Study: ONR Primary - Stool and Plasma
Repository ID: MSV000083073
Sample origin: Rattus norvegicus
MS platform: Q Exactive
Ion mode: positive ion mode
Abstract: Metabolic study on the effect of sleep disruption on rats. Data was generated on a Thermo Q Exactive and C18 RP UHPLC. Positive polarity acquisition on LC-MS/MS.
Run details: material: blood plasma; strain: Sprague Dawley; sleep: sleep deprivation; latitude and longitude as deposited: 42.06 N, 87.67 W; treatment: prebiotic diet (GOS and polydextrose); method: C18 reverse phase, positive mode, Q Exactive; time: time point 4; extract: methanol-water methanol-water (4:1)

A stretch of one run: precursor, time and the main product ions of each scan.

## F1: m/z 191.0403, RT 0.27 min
62.983:6 134.019:1 173.030:21 174.014:1 174.998:1 191.040:100

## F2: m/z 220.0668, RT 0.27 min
62.983:11 80.948:14 82.946:4 86.994:4 87.978:17 104.993:20 159.051:64 160.054:3 162.050:11 177.061:100 178.065:4 203.039:14 220.067:63

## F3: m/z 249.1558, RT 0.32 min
118.087:12 134.033:100 191.040:13 191.077:9

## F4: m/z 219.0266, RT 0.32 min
62.983:20 82.945:3 85.029:4 86.993:9 87.978:9 159.051:100 162.050:9 177.061:83 202.057:4 203.041:7

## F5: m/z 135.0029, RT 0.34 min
62.983:5 63.007:5 88.031:4 89.023:8 91.055:100 92.060:7 107.050:3 118.065:4 119.049:63 135.003:27

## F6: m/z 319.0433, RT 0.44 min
56.943:6 59.904:6 70.066:9 95.060:7 138.058:8 142.938:13 199.093:8 319.044:100

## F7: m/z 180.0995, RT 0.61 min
62.025:12 69.944:13 110.072:17 138.066:39 139.989:17 140.068:28 155.976:20 174.985:15 180.102:100

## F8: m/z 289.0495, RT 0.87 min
80.914:7 174.023:8 192.034:13 215.050:9 217.065:22 261.055:100 279.066:39

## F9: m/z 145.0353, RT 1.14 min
84.960:7 97.008:9 118.065:13 121.966:6 122.020:100 145.035:5

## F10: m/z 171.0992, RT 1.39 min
72.045:7 89.072:11 89.940:10 107.951:16 125.962:23 126.092:17 130.967:32 141.970:5 148.019:7 148.977:100 171.100:22

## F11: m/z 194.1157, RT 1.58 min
58.066:12 84.960:2 107.050:1 135.044:34 136.048:1 188.925:2 194.117:100

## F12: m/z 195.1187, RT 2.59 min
58.066:14 58.068:3 72.938:4 84.960:10 107.049:4 107.136:2 113.964:29 118.911:2 122.979:3 131.974:27 135.044:55 136.048:8 139.145:3 195.119:100

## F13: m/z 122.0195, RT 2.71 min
56.966:3 62.930:3 72.938:18 78.998:3 79.018:7 80.946:2 88.024:7 90.948:9 97.008:23 99.004:3 100.025:3 113.964:2 116.967:6 122.019:100

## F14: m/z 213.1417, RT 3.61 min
84.960:2 91.007:1 129.048:25 130.052:1 131.027:6 131.930:2 145.043:34 147.022:4 149.941:4 179.100:6 195.131:22 196.133:1 197.110:11 213.142:100

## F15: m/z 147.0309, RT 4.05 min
64.928:5 97.008:5 119.086:4 122.019:7 123.965:33 124.015:100 130.029:6 142.026:15 147.031:7

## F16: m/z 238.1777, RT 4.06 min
84.960:8 95.986:5 135.080:7 138.857:5 195.102:32 196.105:24 238.178:100

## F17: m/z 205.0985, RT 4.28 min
72.938:6 84.960:16 90.948:5 91.074:3 113.964:100 131.974:64 154.990:9 196.861:4 202.190:4

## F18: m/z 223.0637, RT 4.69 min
84.960:21 95.086:12 176.981:27 199.997:26 207.031:13 209.012:14 223.063:100

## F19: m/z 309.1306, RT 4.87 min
91.031:6 101.954:7 289.350:7 309.131:100

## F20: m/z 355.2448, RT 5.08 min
81.071:9 93.070:9 107.086:8 121.102:9 133.102:7 145.101:11 147.116:14 159.117:23 161.132:22 173.133:9 222.129:9 231.208:7 255.211:13 355.249:100

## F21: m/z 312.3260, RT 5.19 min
61.997:6 84.960:8 96.971:6 96.978:6 151.921:7 189.112:7 192.911:19 210.122:13 220.906:10 221.044:9 246.963:7 248.902:15 266.912:18 312.326:100

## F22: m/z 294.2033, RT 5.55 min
51.999:5 54.896:6 95.050:6 118.975:6 133.065:39 152.026:7 294.204:100

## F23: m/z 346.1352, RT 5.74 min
56.966:19 60.921:5 117.111:6 154.932:16 172.943:82 181.067:7 190.953:100 323.119:14 341.131:70

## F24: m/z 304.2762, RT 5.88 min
57.071:6 69.071:24 268.300:26 300.248:9 304.277:100

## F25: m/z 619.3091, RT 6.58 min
50.027:5 65.082:6 89.951:7 101.070:5 142.939:10 499.360:22 619.309:100

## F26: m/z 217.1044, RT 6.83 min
80.949:11 130.896:3 157.026:10 161.111:8 198.229:4 217.105:100

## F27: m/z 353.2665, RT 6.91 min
54.953:4 60.971:5 124.097:5 198.120:6 222.146:27 234.056:7 238.141:10 353.266:100

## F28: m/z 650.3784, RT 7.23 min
77.006:10 89.060:13 91.058:6 95.016:39 117.073:5 145.068:14 147.047:100 165.058:10 189.094:7 191.074:22 239.095:8 250.967:6 453.075:6 588.468:6

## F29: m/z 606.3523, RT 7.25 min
77.006:7 89.061:9 91.058:4 95.016:46 117.074:6 121.032:12 145.068:17 147.047:100 161.099:7 165.058:20 189.095:11 191.074:22 239.095:16 325.718:5

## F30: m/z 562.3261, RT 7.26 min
77.006:14 89.060:7 95.016:73 117.073:12 121.032:14 145.068:53 147.047:100 161.099:10 165.058:16 189.094:24 191.073:23 235.100:11 239.096:11 365.199:14
